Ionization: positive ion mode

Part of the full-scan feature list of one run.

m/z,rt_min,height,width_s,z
142.990,1.68,4.1e1,54,-
140.995,1.70,9.7e1,58,-
145.954,1.72,1.5e2,58,-
184.985,1.73,1.4e2,48,-
101.965,1.75,9.4e1,77,-
143.958,1.77,3.2e2,85,1
139.987,1.79,5.1e1,91,-
297.083,1.79,3.7e1,10,-
186.970,1.82,8.7e1,59,-
270.095,1.84,2.6e2,4,-
286.090,1.84,1.8e2,7,-
124.040,1.84,9.4e1,5,-
332.129,1.85,4.2e2,4,-
136.075,1.90,4.0e1,3,-
101.022,1.92,1.2e2,7,-
113.022,1.92,8.6e1,3,-
171.991,1.92,8.5e1,4,-
332.132,1.94,8.9e1,3,-
132.099,1.99,3.6e2,4,-
286.089,1.99,3.2e2,4,1
297.080,1.99,3.5e1,18,-
143.033,2.06,3.4e1,5,-
132.099,2.07,5.0e2,4,1
124.036,2.21,1.2e3,5,-
286.088,2.21,5.6e2,6,-
254.158,2.28,1.9e2,4,-
642.132,2.31,7.4e1,4,-
538.122,2.33,1.8e3,4,1
524.138,2.45,5.7e1,4,-
125.023,2.48,3.0e2,4,-
354.001,2.48,6.2e1,6,-
145.049,2.48,3.4e1,6,-
641.135,2.50,4.6e1,5,-
297.077,2.53,3.4e1,26,-
127.038,2.55,3.2e1,7,-
120.080,2.58,2.3e2,4,-
167.088,2.58,6.7e1,4,-
146.059,2.62,9.8e1,4,-
223.057,2.62,5.3e1,4,-
770.177,2.74,1.2e2,4,1
